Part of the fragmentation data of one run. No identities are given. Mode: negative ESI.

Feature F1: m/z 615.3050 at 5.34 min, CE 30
(329.164,3)
(571.258,5)
(571.284,15)
(571.312,1)
(615.311,100)

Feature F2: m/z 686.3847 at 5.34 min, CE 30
(624.335,2)
(642.364,38)
(659.368,2)
(686.384,100)

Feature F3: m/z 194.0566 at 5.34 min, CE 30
(95.024,100)

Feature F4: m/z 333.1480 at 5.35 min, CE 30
(61.989,100)

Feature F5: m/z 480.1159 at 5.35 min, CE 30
(66.000,41)
(392.131,100)
(436.127,88)

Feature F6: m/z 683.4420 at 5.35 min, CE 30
(370.252,14)
(683.441,100)

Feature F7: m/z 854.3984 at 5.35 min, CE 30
(668.617,100)
(683.425,40)

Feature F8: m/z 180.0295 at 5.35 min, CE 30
(59.015,59)
(108.045,100)

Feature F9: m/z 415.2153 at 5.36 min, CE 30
(59.012,100)
(88.041,15)
(113.018,86)
(126.033,73)
(144.066,20)
(174.994,86)
(210.070,24)
(281.196,82)
(300.195,28)
(309.144,57)
(323.154,88)

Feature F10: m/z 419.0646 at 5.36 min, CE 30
(59.015,16)
(84.992,12)
(145.012,15)
(182.921,34)
(220.886,23)
(222.910,11)
(231.036,19)
(320.833,100)
(419.059,21)

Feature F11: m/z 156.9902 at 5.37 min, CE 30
(59.015,100)

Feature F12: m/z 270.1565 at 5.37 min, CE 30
(59.016,8)
(141.104,100)
(183.111,9)
(183.128,13)

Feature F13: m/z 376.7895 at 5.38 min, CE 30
(59.017,30)
(98.950,16)
(182.919,100)
(236.868,89)
(238.858,73)
(320.830,52)

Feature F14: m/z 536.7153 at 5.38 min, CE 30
(236.851,7)
(236.869,13)
(336.789,5)
(336.811,16)
(338.797,4)
(338.806,5)
(340.827,4)
(374.768,100)
(376.770,23)
(430.721,8)
(430.742,33)
(474.726,16)

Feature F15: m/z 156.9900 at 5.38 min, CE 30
(59.015,100)

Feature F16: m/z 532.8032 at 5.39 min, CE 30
(59.018,8)
(236.853,19)
(236.867,71)
(238.847,11)
(238.859,19)
(238.877,27)
(290.078,24)
(292.820,6)
(334.819,19)
(334.843,100)
(336.808,45)
(336.828,13)
(336.844,13)
(336.862,32)
(364.766,40)

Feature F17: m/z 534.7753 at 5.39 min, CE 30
(141.025,6)
(156.989,5)
(236.857,13)
(236.878,7)
(238.860,7)
(240.958,9)
(240.973,3)
(292.830,5)
(336.803,20)
(336.835,18)
(338.803,5)
(338.847,5)
(338.938,26)
(374.770,100)
(392.775,32)
(472.739,6)

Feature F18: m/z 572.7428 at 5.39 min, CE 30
(278.929,5)
(336.808,23)
(374.770,100)
(374.785,18)
(374.828,18)
(376.758,12)
(376.785,12)
(474.700,7)
(474.738,55)
(510.705,7)

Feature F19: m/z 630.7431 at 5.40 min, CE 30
(60.993,2)
(156.989,28)
(160.947,14)
(292.823,14)
(334.824,55)
(334.845,15)
(334.853,26)
(336.809,30)
(336.870,10)
(390.806,77)
(408.762,51)
(432.817,60)
(434.818,100)
(488.789,12)
(568.637,20)

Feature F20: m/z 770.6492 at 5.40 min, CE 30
(156.992,5)
(432.861,13)
(476.850,33)
(512.675,100)
(512.697,10)
(530.706,47)
(574.706,5)
(574.808,10)
(610.640,16)
(610.666,76)
(628.649,49)
(646.644,16)
(708.617,11)
(708.640,11)

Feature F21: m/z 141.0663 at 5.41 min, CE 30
(59.014,100)

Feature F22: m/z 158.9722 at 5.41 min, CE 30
(59.014,100)
(60.994,14)

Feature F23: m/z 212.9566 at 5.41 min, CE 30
(41.016,3)
(59.014,100)
(59.973,6)

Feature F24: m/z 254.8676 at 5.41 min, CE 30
(59.014,100)

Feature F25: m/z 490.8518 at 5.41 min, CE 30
(59.016,34)
(156.990,100)
(236.859,48)
(294.908,30)
(366.849,68)

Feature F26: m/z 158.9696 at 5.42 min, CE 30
(59.015,100)
(60.994,16)

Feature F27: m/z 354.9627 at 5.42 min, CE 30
(59.014,100)
(114.978,6)
(156.990,22)
(158.959,6)
(159.014,15)

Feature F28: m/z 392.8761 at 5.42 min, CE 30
(59.014,100)
(156.981,7)
(156.992,31)
(196.995,6)
(230.916,16)
(236.865,22)
(238.858,32)

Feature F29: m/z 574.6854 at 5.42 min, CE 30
(280.890,72)
(280.897,58)
(374.763,50)
(374.778,100)
(376.765,50)
(376.786,67)
(378.860,50)
(432.730,18)
(474.740,19)
(476.745,75)
(512.684,39)
(512.700,39)

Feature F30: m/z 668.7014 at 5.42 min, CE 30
(374.764,30)
(374.775,82)
(472.741,100)
(472.755,50)
(514.651,17)
(514.678,70)

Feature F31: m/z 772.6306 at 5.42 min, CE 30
(156.992,5)
(472.746,9)
(512.673,29)
(514.679,54)
(532.800,20)
(568.658,77)
(610.685,96)
(612.642,53)
(612.689,11)
(648.583,22)
(666.642,100)

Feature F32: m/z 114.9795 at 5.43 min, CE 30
(59.014,100)
(75.963,5)

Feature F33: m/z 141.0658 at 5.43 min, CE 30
(59.014,100)

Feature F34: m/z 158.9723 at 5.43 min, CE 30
(59.014,100)
(60.993,13)

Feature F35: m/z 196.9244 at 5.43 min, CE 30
(59.013,100)
(60.040,3)
(76.969,3)
(119.014,2)

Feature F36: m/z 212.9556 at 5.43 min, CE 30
(58.834,3)
(59.014,100)
(59.972,5)

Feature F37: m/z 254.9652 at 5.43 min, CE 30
(59.014,100)

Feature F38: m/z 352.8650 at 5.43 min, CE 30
(59.014,100)
(156.989,8)

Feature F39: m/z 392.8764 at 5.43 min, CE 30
(59.014,100)
(156.990,33)
(236.862,8)
(238.860,8)
(268.865,4)

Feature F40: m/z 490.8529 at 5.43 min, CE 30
(59.014,33)
(156.989,100)
(230.915,14)
(236.856,11)
(236.870,3)
(238.859,17)
(294.899,14)

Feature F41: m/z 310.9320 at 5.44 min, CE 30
(59.013,100)

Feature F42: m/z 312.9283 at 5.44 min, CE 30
(59.014,100)
(116.950,64)
(117.004,89)

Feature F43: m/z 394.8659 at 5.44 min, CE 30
(59.014,100)
(100.973,4)
(156.986,25)
(198.895,8)
(198.950,10)
(238.865,3)
(252.889,4)
(270.843,7)

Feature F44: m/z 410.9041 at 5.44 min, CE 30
(59.016,70)
(156.989,100)
(214.923,100)

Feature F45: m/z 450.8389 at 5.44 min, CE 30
(59.015,63)
(156.987,100)

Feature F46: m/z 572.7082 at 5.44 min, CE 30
(374.775,100)
(374.805,9)
(376.762,35)
(376.772,23)
(376.817,7)
(430.741,25)

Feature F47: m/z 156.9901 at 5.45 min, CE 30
(59.015,100)

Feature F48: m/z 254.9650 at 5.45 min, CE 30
(59.014,100)

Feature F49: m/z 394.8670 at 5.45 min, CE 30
(59.014,100)
(100.973,5)
(156.989,28)
(198.896,5)
(232.915,8)
(234.883,2)
(252.834,17)
(252.879,2)
(270.842,11)
(270.859,3)

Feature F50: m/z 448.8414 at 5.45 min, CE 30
(59.016,100)
(156.990,66)
(252.883,11)

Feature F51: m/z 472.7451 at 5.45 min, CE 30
(236.862,100)
(276.850,2)
(374.770,31)

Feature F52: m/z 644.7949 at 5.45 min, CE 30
(59.019,15)
(156.995,25)
(350.848,100)
(350.862,25)
(392.888,13)
(414.775,14)

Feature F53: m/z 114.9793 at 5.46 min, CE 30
(59.015,100)

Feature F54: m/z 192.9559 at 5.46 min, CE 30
(72.994,3)
(76.970,100)
(94.688,10)
(94.979,58)

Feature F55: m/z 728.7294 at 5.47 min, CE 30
(334.841,39)
(434.804,44)
(434.842,100)
(488.792,12)
(506.759,96)
(530.796,37)
(532.796,12)

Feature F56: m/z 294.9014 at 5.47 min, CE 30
(59.015,100)
(94.980,3)
(98.945,5)
(132.934,2)
(132.946,2)
(170.887,3)
(170.903,3)
(188.903,4)
(238.878,9)

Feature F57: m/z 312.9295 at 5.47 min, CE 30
(59.014,100)
(116.952,19)
(117.002,68)

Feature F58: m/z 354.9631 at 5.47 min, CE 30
(59.014,100)
(60.993,2)
(114.980,15)
(156.990,19)
(158.961,12)
(159.013,8)

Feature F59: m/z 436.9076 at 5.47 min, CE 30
(59.014,3)
(141.019,4)
(142.983,24)
(156.994,8)
(236.860,100)
(238.863,21)
(240.955,26)
(336.839,6)
(374.753,3)
(374.766,15)

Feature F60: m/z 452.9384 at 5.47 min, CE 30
(59.014,20)
(156.989,100)
(158.960,3)
(159.014,9)
(256.930,6)

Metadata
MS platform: ABI Sciex 6600 TripleTOF
Method: HILIC, negative mode
Run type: pooled QC
Run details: material: Holobiont; sample source: holobiont; chromatography: HILIC; ACQUITY UPLC BEH Amide (100 x 2.1mm,1.7um)
Title: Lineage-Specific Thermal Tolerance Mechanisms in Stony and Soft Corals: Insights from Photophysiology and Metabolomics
